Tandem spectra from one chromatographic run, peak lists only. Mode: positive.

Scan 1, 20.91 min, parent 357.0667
266.999  4
267.999  3
268.996  15
270.976  3
285.010  22
286.010  15
287.007  78
341.037  3
357.068  100

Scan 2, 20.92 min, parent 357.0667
114.987  11
132.959  4
245.220  18
266.958  23
268.043  19
268.970  100
270.988  3
287.012  6
296.332  6
297.149  3
312.276  6
339.138  12
341.133  9

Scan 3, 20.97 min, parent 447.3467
141.060  48
149.044  4
194.985  4
289.138  100
293.261  11
307.274  25
343.156  3
365.428  3
366.304  4
371.183  4
373.433  3
378.352  4
384.322  10
387.290  7
389.183  7
402.310  9
411.229  6
429.308  31
430.192  3
431.186  81
432.153  5

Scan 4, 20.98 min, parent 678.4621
184.073  100
341.305  5
493.395  3
537.382  4

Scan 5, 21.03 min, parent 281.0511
105.075  4
123.084  6
135.089  4
137.175  4
151.127  3
169.179  5
179.152  5
193.177  5
206.998  6
209.168  4
221.221  7
223.014  5
235.215  8
239.196  3
245.175  20
246.198  13
249.196  4
253.149  4
262.245  8
263.203  100
264.265  28

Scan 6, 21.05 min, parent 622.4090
135.081  5
184.073  40
185.098  100
186.102  43
187.094  81
481.354  5
577.420  3
578.421  44

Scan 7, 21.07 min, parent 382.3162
95.991  5
103.075  100
126.131  7
177.990  6
209.044  6
223.768  5
229.042  6
257.867  6
269.093  5
282.940  5
348.923  7
348.959  5
351.315  5
353.194  7
382.315  10

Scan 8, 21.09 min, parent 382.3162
103.017  100
175.092  43
322.217  8
324.111  6
336.150  7
337.237  40
338.212  4
354.241  3
364.299  56
365.337  18

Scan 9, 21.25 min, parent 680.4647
183.984  17
341.232  11
459.248  4
477.381  6
495.430  16
521.357  5
539.421  24
564.029  7
583.518  4
599.441  5
617.569  9
620.065  4
621.443  13
622.409  100
635.333  17
636.506  7
637.489  12
644.423  6
645.429  6
648.554  10
662.386  65
663.448  16

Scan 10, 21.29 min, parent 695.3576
184.021  63
341.303  16
509.406  11
510.443  59
524.390  14
551.594  22
553.588  16
554.446  16
561.373  13
571.497  11
596.492  9
597.469  9
635.453  24
636.385  18
637.506  11
645.604  9
651.491  13
662.616  14
663.438  8
676.415  32
677.489  100
686.577  33

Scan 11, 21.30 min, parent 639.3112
147.117  3
184.073  15
337.023  10
338.027  10
339.029  7
393.086  10
394.089  18
395.091  16
470.121  5
471.124  7
525.176  3
526.184  26
527.185  54
582.245  22
583.248  100
639.310  8

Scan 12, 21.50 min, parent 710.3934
184.116  9
246.186  6
341.368  10
376.163  7
426.297  7
443.979  13
485.338  7
525.554  28
569.547  9
612.500  18
629.744  8
637.425  64
638.483  21
647.546  9
652.287  7
659.367  7
660.532  13
663.440  6
667.509  7
674.308  9
678.599  24
692.542  100

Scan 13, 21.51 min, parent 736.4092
183.966  46
185.012  17
186.004  5
417.731  3
551.545  28
595.405  12
637.275  33
638.342  3
673.651  4
676.451  3
679.187  5
686.605  3
700.251  3
704.496  15
717.581  4
718.870  100

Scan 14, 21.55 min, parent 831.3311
116.968  38
119.957  4
120.960  4
184.073  64
195.036  100
381.795  4
385.202  5
445.523  4
469.092  6
479.977  4
493.453  4
533.414  5
545.070  4
583.233  6
613.723  4
659.287  7
670.979  5
699.090  4
731.520  5

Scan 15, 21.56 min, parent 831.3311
184.076  4
194.942  100
645.689  8
646.673  10
659.384  4
771.631  4
786.479  3
799.530  3
812.625  13
813.630  21

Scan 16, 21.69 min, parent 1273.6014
525.232  14
581.290  39
637.341  100

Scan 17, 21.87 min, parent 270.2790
158.082  100
184.078  3
210.221  3
234.233  14
235.227  3
252.140  42
253.219  23

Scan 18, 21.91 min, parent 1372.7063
614.472  17
736.558  48
737.297  8
756.335  12
1288.825  100
1325.711  34
1336.957  21

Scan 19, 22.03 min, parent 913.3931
525.110  7
595.506  9
608.691  10
652.569  8
653.508  81
659.514  10
728.635  28
772.800  10
819.532  8
825.778  32
826.607  24
827.526  7
828.703  15
837.406  9
850.266  10
853.421  15
854.603  25
876.771  9
877.555  11
894.752  27
895.522  100
896.393  14

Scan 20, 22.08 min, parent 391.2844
71.093  11
113.064  35
148.990  98
166.985  21
251.068  14
261.127  22
279.106  100
373.256  8

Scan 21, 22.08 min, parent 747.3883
184.073  100
185.077  14
463.218  9
465.237  6

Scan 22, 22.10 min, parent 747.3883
183.990  23
185.035  8
239.234  7
463.428  16
519.436  6
562.657  6
578.410  7
605.714  14
606.616  54
649.554  31
675.550  6
686.261  7
687.392  6
688.619  12
689.684  6
703.596  9
704.487  13
715.504  10
718.491  7
729.460  100
730.465  11
738.264  10

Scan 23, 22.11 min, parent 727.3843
99.896  5
166.855  6
178.115  6
184.073  46
205.251  5
283.116  7
297.847  6
369.182  39
444.814  6
479.767  7
513.712  6
557.211  15
589.988  7
613.267  82
669.331  100

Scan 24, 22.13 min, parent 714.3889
181.026  4
283.109  4
313.120  11
369.183  56
557.206  33
613.269  100
669.332  99

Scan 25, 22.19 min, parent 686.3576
184.023  55
341.040  7
343.055  4
355.086  6
356.067  4
357.091  7
371.153  4
429.192  18
430.143  19
431.110  38
432.091  4
545.435  32
546.424  7
588.522  5
621.421  5
623.367  8
641.463  6
654.384  5
668.494  20
669.412  100

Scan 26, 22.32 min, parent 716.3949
181.026  10
184.073  33
283.109  5
284.113  5
313.120  9
314.124  11
315.125  6
369.183  29
370.186  46
371.189  35
557.208  3
558.209  21
559.212  38
614.271  33
615.275  100
670.334  8
671.337  75

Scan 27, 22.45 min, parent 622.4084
184.004  100
481.380  29
576.484  5
577.454  58
578.438  98
579.148  5
604.383  12

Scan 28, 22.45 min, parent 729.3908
102.099  4
125.000  6
141.855  5
146.982  7
184.073  100
185.077  10
252.256  4
370.193  13
462.222  5
520.511  5
557.739  5
559.213  7
585.310  7
614.269  10
615.275  27
637.650  5
671.335  17
701.084  5

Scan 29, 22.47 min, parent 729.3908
653.326  6
669.556  5
670.433  23
671.451  100
711.579  14

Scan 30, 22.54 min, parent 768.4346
100.112  99
184.073  11
313.120  7
369.183  40
557.206  23
613.269  86
669.331  100

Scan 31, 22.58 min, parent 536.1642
104.107  6
147.066  4
149.045  60
167.055  12
173.081  6
184.073  8
221.084  13
223.063  10
225.043  5
239.095  6
281.051  81
299.062  100
326.966  7
341.018  10
344.976  25
359.029  16
415.037  47

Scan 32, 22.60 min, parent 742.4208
101.110  6
104.107  10
141.971  6
165.843  6
184.073  100
240.286  5
275.282  6
299.144  6
315.761  6
341.302  11
369.182  16
383.142  6
477.678  5
483.011  6
557.202  11
601.401  6
613.269  8
638.822  6
705.260  6

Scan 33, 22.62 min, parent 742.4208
184.058  7
283.272  3
548.595  4
583.510  3
599.742  4
601.629  24
639.120  4
660.379  4
669.389  100
670.307  4
682.519  3
683.616  12
684.460  6
697.467  8
710.595  4
724.483  21
725.477  5

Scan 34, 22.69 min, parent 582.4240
100.112  4
104.107  5
109.101  3
147.118  4
184.073  6
239.047  3
337.023  27
338.026  12
341.304  8
393.087  26
394.090  29
441.355  14
469.118  8
470.121  21
525.179  16
526.183  100

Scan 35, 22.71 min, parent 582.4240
371.111  6
439.436  6
440.303  5
441.319  32
519.415  10
524.377  61
525.275  18
526.179  100
527.174  8
537.451  8
564.327  25
565.510  3

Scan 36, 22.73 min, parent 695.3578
184.022  50
479.447  8
510.444  63
547.455  11
552.726  13
553.860  11
554.544  30
593.349  14
597.513  15
619.350  12
632.617  19
635.481  23
637.344  10
650.528  21
651.560  15
659.302  14
660.524  9
663.536  15
676.606  24
677.581  100
678.502  18
687.073  11

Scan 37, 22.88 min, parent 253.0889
125.043  3
141.121  3
151.039  8
169.013  6
171.201  3
177.030  4
191.136  5
193.070  14
195.057  55
196.923  8
211.089  64
217.179  22
225.181  4
235.242  100

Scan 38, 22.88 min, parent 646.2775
104.107  34
135.081  4
146.982  4
184.073  61
185.098  100
186.106  3
206.055  3
226.014  33
288.978  14
305.981  25
313.273  6
346.012  5
462.327  3
485.263  13
505.390  10
506.360  21
602.434  24
646.278  26

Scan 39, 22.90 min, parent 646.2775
184.009  8
225.964  10
305.885  4
505.404  39
506.379  12
586.412  5
587.363  3
602.459  100
603.341  5
628.358  15
629.439  4

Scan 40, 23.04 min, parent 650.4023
184.008  100
509.496  16
592.423  4
632.445  11

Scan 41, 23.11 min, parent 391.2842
113.054  32
148.925  96
166.945  23
177.142  3
195.103  12
260.969  28
279.086  100
285.284  3
328.013  4
373.236  12
374.185  4

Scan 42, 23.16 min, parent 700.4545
184.062  100
559.416  17
682.438  12

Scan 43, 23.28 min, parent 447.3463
85.093  18
123.137  3
125.017  4
141.095  79
149.014  4
163.002  6
181.041  5
267.295  6
289.071  100
307.161  31
311.351  7
323.361  7
342.987  5
384.240  5
387.239  10
402.487  5
429.352  33
430.279  12
431.099  78

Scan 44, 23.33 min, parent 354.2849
103.040  100
175.086  72
266.978  8
309.167  5
336.341  15
337.269  33

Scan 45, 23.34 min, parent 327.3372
98.984  100
174.992  36
251.000  6

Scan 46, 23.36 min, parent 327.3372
174.946  10
250.983  100
252.066  5
253.228  7
267.184  6
281.199  4
282.160  6
285.090  5
291.266  5
295.239  4
309.180  23
310.157  6

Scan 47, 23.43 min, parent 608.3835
183.940  12
467.333  100
590.346  15

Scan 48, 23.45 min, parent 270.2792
127.134  5
137.080  7
140.029  6
151.148  5
158.120  28
164.096  3
194.144  7
196.130  4
198.141  4
206.221  7
207.148  4
210.235  7
211.091  4
212.217  4
214.094  4
216.092  4
225.043  9
234.225  15
235.198  7
252.161  100
253.239  94
261.086  5

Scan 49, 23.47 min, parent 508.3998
307.151  21
367.310  8
445.278  100
463.268  32
490.345  11

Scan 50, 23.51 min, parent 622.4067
184.042  100
481.402  97
604.436  19

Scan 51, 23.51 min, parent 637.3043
184.073  21
337.024  8
393.087  17
469.117  6
525.180  44
581.243  100
637.305  11

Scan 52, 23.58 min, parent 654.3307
369.309  4
392.359  6
469.426  11
513.503  9
567.443  3
591.530  8
596.422  4
598.351  13
609.535  8
619.386  4
636.531  22
637.351  100
638.179  3

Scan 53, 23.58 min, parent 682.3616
184.073  31
185.077  4
337.023  9
393.086  20
469.118  5
525.178  47
581.242  100
637.303  13

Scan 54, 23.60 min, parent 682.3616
497.435  11
541.404  3
606.289  6
619.349  5
624.470  3
637.295  100
638.341  4
664.343  12
665.379  3

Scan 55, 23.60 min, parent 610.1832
149.045  14
184.073  66
185.077  14
221.084  27
239.095  12
266.999  5
281.051  15
285.010  28
299.062  19
344.976  5
355.070  100
400.985  11
415.037  8
418.994  6
469.344  11

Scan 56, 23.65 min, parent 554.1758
265.095  4
327.243  7
371.192  100
395.415  5
407.266  3
424.163  3
427.481  3
449.205  7
480.476  3
491.472  21
494.357  6
508.444  4
509.334  24
509.946  4
519.136  14
535.703  12
536.375  19
537.373  55

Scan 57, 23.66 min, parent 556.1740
187.081  10
201.096  9
211.103  8
311.192  13
316.179  15
371.132  37
372.094  34
373.101  100
381.275  19
389.362  15
475.356  17
493.261  51
503.266  9
510.312  23
511.447  22
519.445  12
521.094  31
521.832  11
537.573  36
538.458  52
539.306  63
547.654  11

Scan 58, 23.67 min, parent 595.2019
184.099  13
341.338  6
363.874  5
373.161  7
392.322  7
393.314  11
453.444  14
454.367  100
467.461  5
519.499  9
521.399  6
531.335  7
532.530  7
535.255  7
537.397  6
539.401  5
549.482  6
550.703  6
576.555  14
577.425  68
578.462  12
579.161  12

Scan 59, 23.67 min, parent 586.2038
225.002  5
357.099  4
359.162  5
371.106  11
372.113  18
373.107  96
374.091  51
375.068  100
523.137  28
541.124  4

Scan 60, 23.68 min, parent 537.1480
149.045  84
150.044  17
167.055  14
184.074  7
221.084  15
223.063  13
224.066  8
281.051  80
282.052  80
299.062  93
300.062  100
327.968  7
341.015  8
342.019  18
344.976  21
345.976  28
359.031  8
360.028  16
391.369  7
396.320  15
415.036  23
416.037  76

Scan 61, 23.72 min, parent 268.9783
95.086  42
104.992  35
136.131  28
137.977  26
143.089  27
199.142  31
231.224  27
251.201  100
252.959  43
266.989  33

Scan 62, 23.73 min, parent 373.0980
267.000  4
268.996  18
270.975  3
283.048  5
283.265  3
285.010  27
286.010  16
287.007  100
301.059  6
341.034  4
357.068  77

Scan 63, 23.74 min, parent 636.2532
183.990  65
309.304  7
341.271  6
353.229  11
371.057  100
371.694  6
392.314  7
494.521  6
495.373  47
519.220  14
524.414  39
536.775  8
541.138  10
573.565  6
575.227  6
576.393  8
578.393  8
579.283  10
591.495  45
617.580  13
618.437  50
619.365  9

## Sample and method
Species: Mus musculus
MS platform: LTQ Orbitrap Velos Pro
Time: 4 days
Method: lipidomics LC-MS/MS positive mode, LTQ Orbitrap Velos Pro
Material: lung
Data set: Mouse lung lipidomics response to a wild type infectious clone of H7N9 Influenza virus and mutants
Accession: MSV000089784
